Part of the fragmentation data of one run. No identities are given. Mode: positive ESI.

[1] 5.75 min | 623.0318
125.992,4
289.943,7
290.927,4
329.959,4
331.955,9
351.960,6
353.954,6
373.966,5
393.971,20
395.965,5
413.977,12
415.972,14
455.988,19
457.983,5
475.996,22
477.988,36
540.006,94
541.008,11
558.017,34
623.033,100

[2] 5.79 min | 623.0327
287.948,4
289.945,7
291.937,4
331.954,8
351.960,7
353.957,4
393.973,21
395.967,5
413.978,16
415.972,15
455.989,23
457.983,6
475.993,21
477.990,35
478.989,5
540.006,100
541.009,12
558.017,35
623.033,98

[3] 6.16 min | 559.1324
107.967,8
176.064,6
209.074,4
223.063,4
225.044,7
301.061,11
357.068,4
519.268,5
559.132,100

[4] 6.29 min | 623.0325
289.943,4
290.929,5
291.940,5
331.955,11
351.959,6
393.970,20
413.977,12
415.972,13
455.988,15
457.982,4
475.994,21
477.989,40
478.984,4
540.006,99
541.010,10
558.018,31
623.032,100

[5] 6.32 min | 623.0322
289.943,8
331.953,9
351.961,10
353.954,5
393.971,20
413.976,12
414.967,4
415.972,13
455.988,19
457.984,6
475.994,24
477.989,45
540.006,100
541.010,7
558.016,41
559.021,5
623.032,92

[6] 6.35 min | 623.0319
289.948,4
331.954,11
351.958,9
353.954,5
393.971,21
395.967,4
413.976,12
415.973,14
455.988,17
457.983,7
475.995,18
477.990,39
540.006,87
541.009,14
558.017,34
623.031,100

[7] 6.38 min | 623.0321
269.937,4
289.944,8
331.953,8
351.961,8
353.954,4
393.971,21
413.977,14
415.971,11
455.987,17
457.983,5
475.993,21
477.989,36
540.007,94
541.010,10
558.015,32
559.022,5
623.031,100

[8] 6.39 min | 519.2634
107.966,8
179.103,4
195.090,4
204.942,4
209.946,4
519.261,100

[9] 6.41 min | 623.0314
269.938,5
287.947,4
289.943,8
331.954,9
333.951,4
351.961,8
353.958,6
393.971,23
413.978,12
415.975,12
455.987,16
457.986,6
475.994,26
477.990,39
478.988,6
540.005,93
541.007,9
558.017,36
623.031,100

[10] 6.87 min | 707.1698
107.970,4
223.066,9
225.061,6
284.816,6
286.999,3
299.061,8
300.061,5
301.060,4
337.156,4
355.063,4
356.072,9
357.069,6
358.067,7
359.028,4
360.030,7
369.791,3
373.088,5
430.088,4
607.393,4
705.375,3
705.481,3
707.172,100

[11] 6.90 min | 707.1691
140.071,6
176.064,8
184.888,7
192.942,6
223.064,9
284.813,12
287.012,7
299.058,6
301.063,9
355.068,11
357.066,8
431.083,6
495.258,12
607.394,5
707.169,100

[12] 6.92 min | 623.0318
289.943,6
291.939,4
329.960,7
331.953,14
351.959,8
353.957,4
393.972,20
413.977,14
415.972,17
455.990,13
457.982,6
475.993,18
477.989,40
540.006,97
541.008,10
558.017,35
623.032,100

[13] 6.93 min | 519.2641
107.968,5
184.891,5
277.143,4
517.337,4
519.260,100

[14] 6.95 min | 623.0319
289.945,5
331.953,9
333.949,4
351.961,10
353.953,4
393.972,24
413.976,13
415.974,12
455.988,17
457.985,4
475.994,21
477.990,33
478.983,4
540.007,91
541.008,9
558.016,33
623.031,100

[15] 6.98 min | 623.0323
289.941,6
291.939,4
329.960,4
331.959,9
351.962,9
353.953,7
373.964,4
393.970,24
395.967,7
413.977,13
415.973,12
455.988,20
457.982,7
475.992,26
477.989,37
540.005,100
541.007,9
558.015,39
623.032,93

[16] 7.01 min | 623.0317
289.941,7
329.953,4
331.953,10
333.950,6
351.961,7
353.957,5
373.962,5
393.971,17
395.967,5
413.978,15
415.974,14
455.989,19
457.982,5
475.993,22
477.990,36
478.991,5
540.007,100
541.009,12
558.017,42
559.023,4
623.032,98

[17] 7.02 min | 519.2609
107.966,4
184.893,3
193.085,3
196.992,2
198.083,2
517.390,5
517.446,3
519.263,100

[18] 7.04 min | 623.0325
287.946,4
289.942,5
331.955,9
351.961,4
353.961,5
393.972,20
413.975,12
415.973,13
455.988,17
457.982,6
475.993,20
477.990,31
478.982,5
540.005,93
541.006,8
558.015,32
623.032,100

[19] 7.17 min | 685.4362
107.968,1
162.052,1
184.889,1
267.123,1
268.825,1
269.863,1
282.284,1
283.282,1
284.812,1
685.436,100

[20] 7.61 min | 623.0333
107.967,5
184.891,5
196.993,4
204.977,5
289.947,5
290.927,5
331.957,6
351.958,6
393.968,13
413.975,10
415.973,7
455.989,11
456.998,4
457.982,5
475.995,19
477.990,27
540.007,84
541.016,10
558.020,17
559.018,5
621.416,4
623.034,100

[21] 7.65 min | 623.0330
107.967,9
125.990,8
135.000,6
196.996,5
289.942,8
291.938,6
309.944,7
331.955,7
333.953,8
351.960,5
373.967,5
393.966,13
413.977,18
415.977,12
455.987,12
456.999,5
475.993,14
477.989,52
540.008,87
541.002,9
558.016,27
623.031,100

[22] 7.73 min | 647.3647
107.967,2
184.891,3
196.994,2
363.190,1
559.524,2
608.422,4
609.407,2
645.360,1
645.490,2
647.364,100

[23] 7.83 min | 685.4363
647.364,1
685.437,100

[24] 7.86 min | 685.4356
685.435,100

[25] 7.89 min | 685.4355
685.436,100

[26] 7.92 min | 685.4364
685.436,100

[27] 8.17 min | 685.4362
685.436,100

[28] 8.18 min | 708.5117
196.994,5
363.181,4
383.214,4
439.204,12
495.267,69
496.268,21
551.331,100
552.335,34
553.337,6
607.393,100
608.393,41
609.394,7
663.457,73
664.453,29
665.458,6
669.449,5
705.489,4

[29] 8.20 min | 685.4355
685.436,100

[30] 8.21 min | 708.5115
196.998,5
197.077,6
439.203,12
440.212,5
495.268,81
496.274,16
551.326,85
552.334,27
553.337,8
607.393,100
608.395,32
663.451,73
664.459,36
665.455,6
705.398,5

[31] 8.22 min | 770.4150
685.436,100
686.440,41
687.445,13

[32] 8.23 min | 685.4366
685.436,100

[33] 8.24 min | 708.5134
107.967,6
439.209,12
495.265,71
496.268,29
551.331,100
552.333,48
553.332,5
607.393,98
608.396,49
609.399,17
663.455,78
664.463,56
665.459,12
705.392,4
708.505,4

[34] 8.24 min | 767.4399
102.128,28
685.438,100
686.441,44
687.444,10

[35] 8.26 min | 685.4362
685.436,100

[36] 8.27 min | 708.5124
107.969,5
439.202,12
440.207,5
495.265,61
496.271,19
497.265,4
551.328,100
552.332,37
553.338,7
607.391,84
608.393,38
609.401,9
663.454,52
664.456,30
665.471,11
666.461,6

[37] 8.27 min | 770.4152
685.436,100
686.440,52
687.444,12

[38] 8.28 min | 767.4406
102.128,24
685.436,100
686.439,42
687.444,8

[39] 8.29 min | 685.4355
685.436,100

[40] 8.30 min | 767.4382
102.128,22
685.435,100
686.437,38
687.445,10

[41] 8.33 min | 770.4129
685.437,100
686.440,53
687.441,12

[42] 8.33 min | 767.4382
102.128,19
685.437,100
686.440,37
687.444,7

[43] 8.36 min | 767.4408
102.128,22
685.437,100
686.441,40
687.445,7

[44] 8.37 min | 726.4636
685.437,100
686.440,47
687.443,12

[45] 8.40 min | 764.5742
102.128,39
685.437,100
686.439,25
687.445,7

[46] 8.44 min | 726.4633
685.436,100
686.440,50
687.442,12

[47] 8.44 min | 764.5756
102.128,52
607.392,4
685.437,100
686.438,28
687.440,5

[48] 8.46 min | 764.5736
102.128,47
103.131,4
685.437,100
686.438,27
687.439,5

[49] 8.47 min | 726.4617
685.435,100
686.439,48
687.443,12

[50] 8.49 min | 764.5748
102.128,59
685.435,100
686.440,31
687.441,4

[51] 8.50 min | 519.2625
107.967,3
123.041,4
176.068,11
237.108,6
269.149,3
437.201,3
517.377,8
519.262,100

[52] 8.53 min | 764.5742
101.071,4
102.128,44
685.434,100
686.440,23
687.446,7

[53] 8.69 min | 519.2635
175.035,3
176.067,6
293.138,4
437.194,3
437.227,3
439.041,2
517.367,4
519.262,100

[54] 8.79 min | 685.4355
685.436,100

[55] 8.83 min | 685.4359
685.435,100

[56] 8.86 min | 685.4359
685.436,100

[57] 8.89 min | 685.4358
685.436,100

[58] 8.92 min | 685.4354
685.435,100

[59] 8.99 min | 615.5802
104.993,1
107.966,2
198.996,2
235.130,1
267.122,2
337.156,1
612.454,2
613.322,2
615.581,100

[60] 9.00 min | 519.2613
104.994,2
123.040,3
165.051,3
176.067,7
177.068,3
193.081,4
195.103,2
197.078,4
223.097,2
237.112,2
255.118,2
517.367,3
517.415,3
519.262,100

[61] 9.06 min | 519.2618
162.049,2
175.032,2
176.066,11
197.081,2
281.140,2
335.188,2
437.193,2
517.259,2
517.376,4
519.261,100

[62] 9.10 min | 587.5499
107.968,5
123.042,6
132.990,4
148.989,3
162.049,11
175.033,4
176.070,4
184.889,4
255.122,4
311.143,5
318.922,9
519.259,6
520.268,6
561.923,4
565.906,5
579.930,6
580.925,6
585.530,11
587.551,100

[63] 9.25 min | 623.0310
107.966,7
184.889,7
265.940,5
269.868,7
289.940,8
329.958,5
331.953,9
351.959,5
393.974,18
395.964,4
413.973,13
415.977,11
455.990,13
457.987,5
475.995,23
477.990,34
540.008,100
541.019,8
558.019,34
559.017,6
579.930,5
623.031,93

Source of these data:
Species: Bifidobacterium longum subsp. infantis
Mass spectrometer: impact HD
Preparation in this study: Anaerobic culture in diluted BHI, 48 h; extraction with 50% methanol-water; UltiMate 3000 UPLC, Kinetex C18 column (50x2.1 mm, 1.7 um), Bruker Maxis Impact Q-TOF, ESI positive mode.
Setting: anaerobic
Time: 48 h
Material: bacterial culture
Treatment: reference chemical compound mix
Extract: methanol-water (1:1)
Strain: ATCC 15697
Medium: diluted BHI
Title: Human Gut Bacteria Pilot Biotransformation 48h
